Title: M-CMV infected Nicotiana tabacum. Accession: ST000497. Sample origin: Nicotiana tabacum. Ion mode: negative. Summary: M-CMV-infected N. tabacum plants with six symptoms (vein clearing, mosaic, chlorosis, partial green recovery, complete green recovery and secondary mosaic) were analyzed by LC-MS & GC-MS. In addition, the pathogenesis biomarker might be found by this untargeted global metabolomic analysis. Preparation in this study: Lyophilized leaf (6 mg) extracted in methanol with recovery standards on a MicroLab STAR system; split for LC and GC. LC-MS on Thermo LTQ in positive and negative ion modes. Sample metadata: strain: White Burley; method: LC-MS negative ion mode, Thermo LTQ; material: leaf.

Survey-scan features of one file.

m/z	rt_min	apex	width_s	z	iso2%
252.6	1.00	9.0e2	6	-	-
266.5	1.00	5.7e2	6	-	-
322.8	1.00	5.9e2	2	-	-
197.0	1.01	2.7e3	2	-	-
327.1	1.01	2.1e3	2	1	-
395.1	1.01	1.7e3	2	1	-
503.1	1.01	6.3e2	3	1	-
305.1	1.02	1.4e3	3	-	-
243.1	1.02	1.3e3	3	-	-
393.1	1.03	7.6e2	4	1	-
277.3	1.03	7.1e2	5	-	-
280.7	1.03	5.1e2	6	-	-
234.3	1.04	6.0e2	8	-	-
172.1	1.05	1.5e3	11	-	-
262.8	1.05	6.0e2	2	-	-
360.6	1.05	4.9e2	4	-	-
253.0	1.06	2.2e3	3	-	-
271.1	1.06	9.8e2	2	-	-
311.1	1.06	9.7e2	2	-	-
297.1	1.06	9.6e2	7	-	-
204.0	1.06	7.2e2	6	-	-
403.2	1.06	5.9e2	3	-	-
359.2	1.07	3.5e3	2	-	-
197.0	1.07	3.2e3	2	-	-
302.9	1.07	2.7e3	2	1	-
493.3	1.07	2.6e3	2	1	18
417.1	1.07	2.2e3	2	1	-
249.1	1.07	2.2e3	4	-	-
477.2	1.07	2.1e3	2	1	-
401.1	1.07	1.9e3	3	-	-
235.1	1.07	1.8e3	2	-	-
338.1	1.07	1.8e3	3	1	-
551.2	1.07	1.6e3	2	1	23
404.2	1.07	1.6e3	2	-	-
326.7	1.07	1.2e3	4	-	-
368.7	1.07	9.9e2	3	-	-
535.3	1.07	9.8e2	1	1	26
358.2	1.07	9.8e2	2	-	-
685.2	1.07	9.4e2	1	1	-
251.0	1.07	9.1e2	3	-	-
567.1	1.07	8.2e2	2	-	-
479.3	1.07	7.9e2	1	-	-
331.1	1.07	6.5e2	2	-	-
361.2	1.07	6.4e2	2	-	-
204.3	1.07	5.9e2	8	-	-
371.2	1.07	5.5e2	3	-	-
701.4	1.07	5.3e2	2	-	-
325.1	1.07	5.2e2	5	-	-
312.8	1.08	3.7e3	4	-	-
405.1	1.08	2.2e3	2	1	-
268.2	1.08	2.1e3	3	-	-
312.1	1.08	1.9e3	3	-	-
308.0	1.08	1.5e3	2	-	-
202.1	1.08	1.5e3	2	-	-
198.0	1.08	9.9e2	3	-	-
215.2	1.08	8.2e2	2	-	-
302.2	1.08	6.6e2	3	-	-
397.2	1.08	6.2e2	1	1	-
363.1	1.08	5.0e2	5	-	-
475.1	1.08	5.0e2	3	-	-
248.1	1.09	7.1e2	6	-	-
291.1	1.09	5.6e2	4	-	-
228.1	1.10	9.3e2	3	-	-
419.2	1.10	8.4e2	3	1	-
278.9	1.10	4.4e3	4	-	-
219.1	1.10	1.5e3	4	-	-
373.2	1.10	1.2e3	2	-	-
437.2	1.10	9.3e2	3	-	-
439.2	1.10	4.8e2	2	1	-
247.0	1.11	2.1e3	2	-	-
297.1	1.11	1.3e3	3	-	-
260.3	1.11	6.7e2	7	-	-
259.0	1.13	6.7e2	6	-	-
503.2	1.14	1.4e3	2	1	-
405.2	1.16	4.3e3	2	1	5
267.1	1.16	3.1e3	2	-	-
188.1	1.16	1.7e3	2	-	-
404.3	1.16	1.3e3	3	-	-
302.9	1.16	1.1e3	3	1	-
287.0	1.16	6.6e2	4	-	-
317.2	1.16	6.5e2	7	-	-
216.2	1.16	5.9e2	3	-	-
365.1	1.16	5.4e2	3	-	-
346.9	1.16	4.7e2	3	-	-
281.0	1.17	2.4e3	2	-	-
437.0	1.17	1.4e3	2	1	-
465.8	1.17	1.4e3	2	1	-
258.2	1.17	1.1e3	2	-	-
404.0	1.17	8.5e2	3	-	-
280.0	1.17	7.2e2	4	-	-
316.0	1.17	6.5e2	2	-	-
444.6	1.17	6.2e2	2	-	-
359.2	1.17	4.8e2	3	-	-
302.0	1.18	1.9e3	3	-	-
278.5	1.18	1.4e3	11	-	-
514.0	1.18	1.2e3	2	-	-
318.0	1.18	1.2e3	5	-	-
358.1	1.18	1.1e3	2	-	-
295.1	1.18	1.1e3	2	-	-
372.1	1.18	7.4e2	2	-	-
445.3	1.18	7.0e2	2	1	28
274.1	1.18	4.9e2	5	-	-
391.2	1.18	4.9e2	3	-	-
150.0	1.19	3.9e3	6	-	-
170.1	1.19	3.3e3	2	-	-
286.0	1.21	6.2e2	9	-	-
225.9	1.21	2.7e3	3	-	-
285.2	1.21	9.9e2	4	-	-
139.1	1.25	1.3e3	136	-	-
380.2	1.26	9.8e2	2	-	-
282.1	1.26	7.9e2	4	-	-
419.1	1.26	5.0e2	6	1	-
503.2	1.26	5.9e2	2	1	-
373.2	1.27	8.0e2	4	-	-
459.1	1.27	6.7e2	3	1	-
216.2	1.27	5.9e2	5	-	-
86.3	1.28	1.3e3	12	-	-
503.0	1.28	6.9e2	3	1	-
208.0	1.29	4.2e3	2	-	-
610.1	1.29	6.7e2	6	-	-
912.7	1.29	5.4e2	3	-	-
314.3	1.29	5.3e2	7	-	-
300.1	1.31	1.4e3	3	-	-
353.2	1.32	8.7e2	3	-	-
341.1	1.32	7.5e2	2	-	-
329.0	1.32	3.6e3	2	-	-
361.2	1.32	2.2e3	2	1	-
142.1	1.32	1.4e3	8	-	-
611.1	1.32	9.9e2	2	-	-
285.2	1.32	9.1e2	4	-	-
328.3	1.33	8.5e2	3	-	-
311.1	1.34	1.5e3	2	-	-
236.7	1.35	2.5e3	13	-	-
458.0	1.35	5.6e2	3	-	-
234.2	1.36	1.0e3	3	-	-
405.1	1.36	7.4e2	2	1	-
404.1	1.36	5.7e2	5	-	-
292.2	1.36	4.8e2	6	-	-
288.9	1.37	4.4e3	2	1	24
315.1	1.37	3.3e3	2	1	-
488.0	1.37	2.1e3	2	1	-
327.1	1.37	1.7e3	2	-	-
525.1	1.37	1.4e3	3	-	-
304.4	1.37	7.6e2	4	-	-
299.1	1.37	6.0e2	3	-	-
303.2	1.37	4.9e2	8	-	-
356.8	1.37	4.7e2	2	-	-
399.2	1.37	2.2e3	2	1	-
206.9	1.37	1.6e3	6	-	-
415.3	1.37	9.3e2	2	1	-
522.5	1.37	7.0e2	4	-	-
192.1	1.38	2.2e3	3	-	-
205.1	1.38	2.2e3	3	-	-
294.9	1.38	1.8e3	3	-	-
267.1	1.38	1.8e3	2	1	-
423.2	1.38	1.3e3	2	-	-
309.1	1.38	1.2e3	2	-	-
265.0	1.38	1.1e3	2	1	-
381.2	1.38	9.7e2	3	-	-
408.2	1.38	7.5e2	2	-	-
194.0	1.38	7.2e2	11	-	-
439.3	1.38	7.2e2	4	-	-
252.0	1.38	7.0e2	14	-	-
365.3	1.38	5.7e2	3	-	-
481.2	1.38	5.3e2	3	-	-
344.0	1.39	4.5e3	2	-	-
249.1	1.39	3.1e3	2	-	-
250.9	1.39	2.3e3	3	-	-
96.4	1.39	2.2e3	7	-	-
419.2	1.39	1.6e3	2	1	-
236.2	1.39	1.3e3	8	-	-
323.2	1.39	1.3e3	3	-	-
217.1	1.39	1.2e3	3	-	-
366.6	1.39	1.1e3	3	-	-
319.4	1.39	7.0e2	6	-	-
497.3	1.39	6.7e2	2	-	-
317.0	1.39	6.5e2	13	-	-
321.2	1.39	6.4e2	3	-	-
513.5	1.39	6.4e2	2	-	-
324.2	1.40	9.7e2	2	-	-
364.2	1.40	7.1e2	2	-	-
248.0	1.40	6.7e2	3	-	-
301.2	1.40	6.1e2	2	-	-
215.1	1.40	6.0e2	29	-	-
320.1	1.40	5.7e2	2	-	-
727.2	1.41	8.9e2	3	-	-
359.2	1.41	8.5e2	3	-	-
240.0	1.41	8.2e2	2	-	-
281.1	1.42	4.3e3	2	1	-
355.0	1.42	2.6e3	1	1	16
437.0	1.42	2.2e3	2	1	-
254.4	1.42	1.8e3	37	-	-
235.0	1.42	1.5e3	3	-	-
302.2	1.42	6.5e2	2	-	-
325.1	1.42	5.6e2	5	-	-
258.1	1.42	4.7e2	3	-	-
280.2	1.43	1.8e3	2	-	-
210.1	1.43	9.0e2	4	-	-
337.1	1.43	7.2e2	8	-	-
300.1	1.43	5.7e2	4	-	-
317.4	1.43	5.7e2	9	-	-
421.2	1.44	2.0e3	2	-	-
382.1	1.44	1.7e3	2	1	-
386.1	1.45	6.6e2	2	-	-
459.2	1.45	4.8e2	3	-	-
459.9	1.46	1.4e3	2	-	-
343.1	1.46	7.9e2	3	-	-
433.2	1.46	7.3e2	2	-	-
340.2	1.46	6.5e2	2	-	-
271.2	1.46	6.5e2	3	-	-
216.0	1.46	4.1e3	2	-	-
242.2	1.46	1.0e3	4	-	-
253.0	1.46	7.5e2	10	-	-
352.9	1.47	2.2e3	3	1	-
388.2	1.47	5.7e2	2	-	-
664.9	1.47	5.4e2	3	-	-
258.1	1.47	5.1e2	4	-	-
176.1	1.48	1.1e3	4	-	-
192.9	1.50	3.9e3	41	-	-
86.4	1.50	1.8e3	3	-	-
293.1	1.50	1.8e3	3	-	-
515.3	1.51	3.0e3	2	1	-
245.1	1.51	1.7e3	2	-	-
257.1	1.51	9.1e2	4	-	-
335.2	1.51	6.0e2	4	-	-
228.1	1.51	2.6e3	3	-	-
296.2	1.51	9.0e2	3	-	-
278.4	1.51	8.2e2	11	-	-
267.0	1.53	3.8e3	2	-	-
501.2	1.53	3.2e3	2	1	12
367.1	1.53	8.7e2	2	-	-
343.1	1.55	2.4e3	3	1	-
382.1	1.55	1.2e3	4	1	-
359.2	1.55	1.1e3	3	1	-
206.2	1.55	9.5e2	5	-	-
388.8	1.55	6.0e2	4	-	-
727.2	1.56	2.2e3	2	-	-
190.4	1.56	1.3e3	4	-	-
285.2	1.56	8.8e2	3	-	-
423.1	1.56	5.7e2	5	-	-
419.1	1.56	4.1e3	3	1	-
251.0	1.56	1.6e3	3	-	-
302.2	1.56	5.7e2	3	-	-
431.0	1.57	1.7e3	1	1	-
236.1	1.57	8.9e2	7	-	-
469.0	1.57	8.1e2	2	-	-
448.1	1.57	6.0e2	3	-	-
207.0	1.58	4.4e3	2	-	-
358.2	1.58	7.7e2	2	-	-
340.0	1.58	7.2e2	1	-	-
317.7	1.58	6.7e2	4	-	-
374.9	1.58	6.4e2	2	-	-
454.1	1.58	6.1e2	3	1	-
399.6	1.58	5.9e2	3	-	-
196.1	1.58	5.9e2	5	-	-
345.1	1.58	4.6e2	5	-	-
327.2	1.59	1.1e3	3	-	-
328.0	1.59	9.1e2	2	-	-
415.9	1.59	8.0e2	4	-	-
366.2	1.59	5.0e2	6	-	-
180.0	1.60	3.8e3	2	-	-
170.0	1.60	3.3e3	2	-	-
331.9	1.60	2.2e3	1	-	-
233.1	1.60	2.1e3	3	1	-
176.1	1.60	1.8e3	4	-	-
268.2	1.60	1.1e3	2	-	-
436.9	1.60	1.0e3	2	1	-
363.1	1.60	8.0e2	1	-	-
414.8	1.60	7.9e2	4	-	-
270.2	1.60	5.8e2	7	-	-
326.0	1.60	5.0e2	3	-	-
377.0	1.60	2.5e3	2	1	-
175.1	1.60	2.4e3	2	-	-
217.0	1.60	1.6e3	2	-	-
222.1	1.60	1.5e3	9	-	-
305.1	1.60	6.7e2	8	-	-
417.1	1.60	5.9e2	3	-	-
444.3	1.60	4.8e2	6	-	-
421.1	1.61	2.5e3	2	1	-
373.1	1.61	1.3e3	2	-	-
335.1	1.61	9.2e2	2	-	-
232.1	1.62	2.8e3	2	-	-
290.1	1.62	1.8e3	2	-	-
380.2	1.62	1.1e3	2	-	-
240.1	1.62	4.8e2	3	-	-
666.3	1.63	2.0e3	3	1	-
263.1	1.64	2.2e3	2	-	-
229.1	1.64	1.5e3	4	-	-
281.1	1.64	1.2e3	4	-	-
110.2	1.65	6.9e2	9	-	-
86.3	1.65	1.2e3	13	-	-
240.0	1.65	5.1e2	9	-	-
291.1	1.65	4.9e2	5	-	-
421.2	1.66	8.0e2	3	-	-
415.5	1.66	5.6e2	3	-	-
370.3	1.66	5.0e2	5	-	-
154.1	1.67	2.3e3	2	-	-
266.1	1.67	1.4e3	3	-	-
377.1	1.67	1.3e3	2	-	-
267.1	1.67	1.2e3	3	-	-
126.1	1.67	1.0e3	19	-	-
228.2	1.67	1.0e3	4	-	-
317.1	1.67	6.6e2	6	-	-
417.1	1.67	5.2e2	3	-	-
401.2	1.67	4.9e2	3	-	-
391.0	1.67	4.7e2	4	-	-
416.1	1.67	4.7e2	6	-	-
420.2	1.68	1.1e3	4	-	-
351.2	1.68	6.9e2	6	-	-
196.1	1.68	4.9e2	24	-	-
301.0	1.69	1.8e3	2	1	-
160.2	1.69	1.0e3	6	-	-
369.2	1.70	2.1e3	2	-	-
250.3	1.70	1.7e3	7	-	-
433.3	1.70	1.0e3	3	1	-
571.1	1.70	9.6e2	2	-	-
481.2	1.70	5.5e2	6	1	-
251.1	1.71	3.8e3	3	1	-
529.2	1.71	1.5e3	3	-	-
367.2	1.71	1.2e3	2	-	-
393.1	1.71	8.1e2	4	-	-
311.3	1.71	5.7e2	12	-	-
368.1	1.71	5.5e2	4	-	-
499.1	1.71	5.3e2	6	-	-
299.1	1.71	5.3e2	3	-	-
355.0	1.71	4.1e3	2	1	-
328.0	1.71	4.1e3	3	1	-
419.2	1.71	6.8e2	4	-	-
289.0	1.71	6.1e2	4	-	-
311.0	1.71	6.0e2	5	-	-
366.3	1.71	5.6e2	3	-	-
351.0	1.72	1.7e3	4	1	-
890.2	1.72	1.7e3	4	-	-
666.3	1.72	1.3e3	4	1	-
329.0	1.72	7.3e2	3	-	-
82.5	1.72	4.7e2	4	-	-
132.2	1.73	2.4e3	11	-	-
272.2	1.73	5.0e2	9	-	-
230.8	1.74	4.0e3	2	-	-
293.1	1.74	1.3e3	4	-	-
429.2	1.74	8.6e2	3	-	-
375.1	1.74	4.9e2	6	-	-
436.7	1.74	4.6e2	8	-	-
657.2	1.75	6.5e2	3	1	-
515.2	1.75	6.0e2	3	1	28
316.0	1.75	5.4e2	3	-	-
178.2	1.76	2.7e3	2	-	-
250.2	1.76	1.3e3	3	-	-
403.2	1.76	6.8e2	6	-	-
337.2	1.76	5.9e2	2	-	-
388.3	1.76	5.1e2	3	-	-
360.2	1.76	5.1e2	7	-	-
385.1	1.76	2.0e3	2	1	-
447.3	1.76	1.1e3	2	-	-
258.4	1.76	8.9e2	4	-	-
236.7	1.77	3.1e3	27	-	-
343.1	1.77	2.3e3	2	-	-
339.3	1.77	1.8e3	3	1	-
264.2	1.77	1.1e3	6	-	-
306.3	1.77	7.6e2	2	-	-
431.1	1.77	6.8e2	2	-	-
594.0	1.77	5.1e2	2	1	-
387.1	1.78	6.6e2	4	-	-
809.2	1.78	4.9e2	2	1	-
335.1	1.79	6.4e2	3	-	-
398.2	1.79	5.6e2	2	-	-
262.9	1.80	2.7e3	4	-	-
262.2	1.80	1.5e3	3	-	-
314.1	1.80	1.2e3	3	-	-
370.2	1.80	6.0e2	4	-	-
326.0	1.80	5.9e2	4	-	-
317.1	1.81	2.0e3	3	-	-
96.3	1.81	1.4e3	9	-	-
287.1	1.81	6.7e2	5	-	-
291.1	1.81	6.4e2	2	-	-
313.2	1.81	4.6e2	10	-	-
282.5	1.82	5.6e2	7	-	-
292.2	1.82	4.6e2	7	-	-
429.2	1.84	6.9e2	4	-	-
387.2	1.84	5.2e2	6	-	-
341.1	1.85	9.2e2	2	-	-
445.2	1.85	5.5e2	5	-	-
155.0	1.86	2.4e3	3	-	-
311.2	1.86	1.7e3	3	-	-
381.2	1.86	1.0e3	3	-	-
377.3	1.86	6.2e2	2	-	-
312.2	1.87	6.5e2	3	-	-
361.2	1.87	5.5e2	3	-	-
504.3	1.87	4.4e3	5	1	-
509.1	1.87	1.8e3	2	1	-
285.0	1.87	1.6e3	3	-	-
407.1	1.87	5.0e2	7	-	-
433.2	1.88	1.4e3	3	1	-
405.2	1.88	7.9e2	2	-	-
535.2	1.88	6.0e2	2	1	-
345.1	1.89	2.0e3	3	-	-
403.2	1.89	1.3e3	2	-	-
458.3	1.90	4.9e2	2	-	-
342.1	1.91	2.6e3	1	1	-
244.1	1.91	1.3e3	2	-	-
